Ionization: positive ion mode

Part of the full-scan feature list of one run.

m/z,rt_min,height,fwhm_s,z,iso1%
106.994,3.12,3.0e0,4,-,-
392.170,3.12,2.0e0,5,-,-
111.020,3.13,2.6e1,5,-,-
265.155,3.13,2.1e1,3,-,-
379.172,3.13,5.4e0,3,-,-
135.114,3.13,4.1e0,3,-,-
332.195,3.14,2.1e1,3,-,-
116.067,3.14,5.1e0,5,-,-
156.959,3.16,8.1e0,4,-,-
145.936,3.17,1.5e1,6,-,-
546.174,3.17,2.0e0,6,-,-
115.969,3.18,9.1e0,8,-,-
130.063,3.19,1.0e1,4,-,-
141.962,3.20,4.1e1,6,-,-
206.107,3.20,3.2e1,3,-,-
117.935,3.20,1.0e1,12,-,-
132.075,3.20,3.0e0,3,-,-
593.198,3.21,1.9e1,2,-,-
159.093,3.21,7.6e0,3,-,-
158.079,3.22,6.1e0,4,-,-
443.031,3.23,1.8e1,2,-,-
110.021,3.23,1.1e1,7,-,-
145.051,3.23,3.0e0,3,-,-
743.202,3.24,1.5e1,6,-,-
546.174,3.24,2.0e0,6,-,-
149.953,3.25,8.2e0,3,-,-
114.079,3.25,5.6e0,4,-,-
599.169,3.26,1.3e1,3,-,-
156.965,3.26,7.1e0,4,-,-
312.176,3.26,3.0e0,3,-,-
100.511,3.27,1.1e1,16,-,-
323.132,3.27,7.1e0,4,-,-
130.009,3.27,6.4e0,10,-,-
111.018,3.28,3.3e1,8,-,-
114.976,3.28,1.7e1,3,-,-
448.173,3.28,4.1e0,2,-,-
159.964,3.29,9.7e0,4,-,-
342.205,3.30,5.1e0,4,-,-
139.023,3.31,5.1e0,3,-,-
171.994,3.33,1.2e1,3,-,-
460.245,3.34,5.1e0,3,-,-
124.954,3.35,4.1e0,4,-,-
158.006,3.36,1.8e1,8,-,-
605.192,3.36,1.2e1,4,-,-
112.957,3.36,1.0e1,4,-,-
144.987,3.36,3.0e0,5,-,-
258.886,3.36,3.0e0,5,-,-
600.172,3.37,1.2e1,4,-,-
102.131,3.37,4.1e0,5,-,-
241.884,3.37,4.1e0,6,-,-
442.104,3.37,3.0e0,3,-,-
611.182,3.38,8.1e0,3,-,-
347.123,3.39,6.1e0,5,-,-
130.966,3.40,4.3e1,5,-,-
599.168,3.40,2.6e1,4,-,-
116.070,3.40,5.1e0,5,-,-
102.013,3.40,4.1e0,4,-,-
111.985,3.41,1.1e1,6,-,-
352.165,3.41,3.0e0,8,-,-
143.043,3.42,3.0e0,3,-,-
117.935,3.43,1.0e1,4,-,-
141.965,3.44,3.7e1,3,-,-
112.965,3.44,1.0e1,3,-,-
744.193,3.44,3.4e0,4,-,-
159.969,3.45,1.1e1,6,-,-
419.102,3.45,3.0e0,4,-,-
171.997,3.47,1.1e1,3,-,-
114.071,3.47,6.1e0,3,-,-
303.881,3.48,7.1e0,4,-,-
100.011,3.48,5.1e0,3,-,-
309.083,3.48,2.0e0,5,-,-
141.961,3.49,4.0e1,8,-,-
110.018,3.49,1.1e1,12,-,-
111.977,3.49,1.0e1,5,-,-
130.012,3.50,6.1e0,5,-,-
473.270,3.51,5.7e0,4,-,-
436.176,3.52,2.9e1,3,-,-
114.976,3.52,1.4e1,10,-,-
156.969,3.52,1.3e1,8,-,-
186.961,3.53,3.4e1,4,-,-
139.028,3.53,7.6e0,4,-,-
139.984,3.53,6.1e0,7,-,-
259.106,3.53,1.0e1,3,-,-
208.951,3.53,4.1e0,5,-,-
112.019,3.54,1.1e1,5,-,-
263.142,3.54,6.1e0,3,-,-
450.226,3.54,3.0e0,5,-,-
111.983,3.55,1.6e1,3,-,-
186.955,3.56,3.2e1,7,-,-
127.077,3.56,2.6e1,2,-,-
147.045,3.58,1.0e1,2,-,-
295.140,3.59,1.4e1,3,-,-
131.968,3.59,7.1e0,6,-,-
609.111,3.60,3.6e1,3,-,-
635.060,3.60,3.5e1,3,-,-
924.622,3.60,2.2e1,2,-,-
584.777,3.60,1.2e1,4,-,-
1217.251,3.61,1.9e1,5,-,-
100.509,3.61,1.1e1,5,-,-
610.102,3.61,8.1e0,3,-,-
